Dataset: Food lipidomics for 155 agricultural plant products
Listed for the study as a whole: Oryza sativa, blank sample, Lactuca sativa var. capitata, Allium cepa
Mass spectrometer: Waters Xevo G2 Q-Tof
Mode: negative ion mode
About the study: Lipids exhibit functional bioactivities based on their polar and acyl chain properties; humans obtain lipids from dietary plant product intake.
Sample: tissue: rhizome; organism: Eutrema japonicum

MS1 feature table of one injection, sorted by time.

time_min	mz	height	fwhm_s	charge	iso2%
6.05	926.585	2.4e2	2	-	-
6.06	320.719	2.3e2	4	-	-
6.06	101.931	1.7e2	9	-	-
6.06	146.877	1.4e2	2	-	-
6.06	836.640	4.1e2	4	-	-
6.06	142.879	2.7e2	2	-	-
6.07	828.636	5.1e2	7	-	-
6.07	1462.903	2.2e2	4	-	-
6.07	200.858	1.2e2	4	-	-
6.07	1442.900	4.1e2	3	-	-
6.07	122.036	3.9e2	2	-	-
6.07	698.468	2.7e2	3	-	-
6.07	873.691	2.7e2	2	-	-
6.08	102.930	1.4e2	3	-	-
6.08	954.721	4.9e2	3	-	-
6.08	900.695	4.4e2	2	-	-
6.08	840.656	3.3e2	2	-	-
6.08	889.651	1.9e2	2	-	-
6.08	107.028	1.5e2	3	-	-
6.08	824.568	1.3e2	3	-	-
6.09	696.459	3.7e2	2	-	-
6.09	694.462	3.1e2	2	-	-
6.09	712.643	4.5e2	3	-	-
6.09	894.626	2.6e2	1	-	-
6.10	162.842	2.5e2	2	-	-
6.10	672.467	1.8e2	1	-	-
6.10	300.211	1.2e2	4	-	-
6.10	840.639	5.4e2	2	-	-
6.10	670.454	2.6e2	2	-	-
6.11	696.473	5.0e2	4	-	-
6.11	694.446	2.8e2	1	-	-
6.11	159.974	1.8e2	2	-	-
6.11	861.650	4.1e2	5	-	-
6.11	322.713	3.3e2	3	-	-
6.11	730.631	2.1e2	1	-	-
6.11	853.623	2.0e2	1	-	-
6.11	888.672	1.6e2	5	-	-
6.11	148.050	1.6e2	1	-	-
6.11	824.533	1.3e2	2	-	-
6.12	221.844	2.6e2	1	-	-
6.12	884.660	2.2e2	2	-	-
6.12	693.454	5.9e2	4	-	-
6.12	195.809	4.4e2	5	-	-
6.12	691.430	4.2e2	2	-	-
6.12	1081.754	2.2e2	2	-	-
6.12	841.642	1.5e2	2	-	-
6.13	853.658	2.4e2	2	-	-
6.13	320.711	2.2e2	2	-	-
6.13	697.482	3.9e2	2	-	-
6.14	144.925	3.7e2	1	-	-
6.14	115.920	1.3e2	2	-	-
6.14	197.808	4.1e2	3	-	-
6.14	322.717	3.9e2	7	-	-
6.14	134.036	1.5e2	2	-	-
6.14	738.673	1.3e2	2	-	-
6.14	101.930	1.4e2	2	-	-
6.15	299.201	4.9e2	2	-	-
6.15	691.442	3.3e2	2	-	-
6.15	692.440	2.5e2	3	-	-
6.15	901.684	1.5e2	3	-	-
6.15	840.659	4.3e2	2	-	-
6.15	758.466	1.7e2	3	-	-
6.15	699.497	1.4e2	3	-	-
6.16	148.052	4.3e2	1	-	-
6.16	671.465	5.6e2	11	-	-
6.16	877.681	3.9e2	3	-	-
6.16	1439.915	2.9e2	3	-	-
6.16	199.808	1.8e2	2	-	-
6.16	672.459	1.7e2	3	-	-
6.16	187.943	2.9e2	1	-	-
6.16	1004.752	2.6e2	2	-	-
6.16	219.845	2.2e2	1	-	-
6.17	869.554	4.5e2	2	-	-
6.17	199.805	2.6e2	3	-	-
6.17	744.632	4.7e2	2	-	-
6.17	693.462	4.7e2	3	-	-
6.17	862.673	3.8e2	2	-	-
6.17	144.881	3.2e2	3	-	-
6.17	840.650	3.1e2	3	-	-
6.17	171.064	1.5e2	2	-	-
6.17	134.895	1.4e2	6	-	-
6.18	134.032	2.5e2	2	-	-
6.18	756.666	2.2e2	4	-	-
6.18	106.040	2.2e2	3	-	-
6.18	191.018	1.8e2	6	-	-
6.18	159.981	3.8e2	4	-	-
6.18	839.628	3.0e2	3	-	-
6.18	772.655	2.9e2	4	-	-
6.18	745.622	1.7e2	3	-	-
6.19	743.643	2.0e2	1	-	-
6.19	746.628	3.2e2	3	-	-
6.19	868.633	3.1e2	3	-	-
6.19	123.059	2.0e2	3	-	-
6.19	870.656	1.2e2	3	-	-
6.20	708.661	4.4e2	1	-	-
6.20	715.633	2.9e2	3	-	-
6.20	954.723	2.3e2	1	-	-
6.20	726.645	3.0e2	3	-	-
6.20	324.717	1.8e2	4	-	-
6.21	839.615	3.8e2	3	-	-
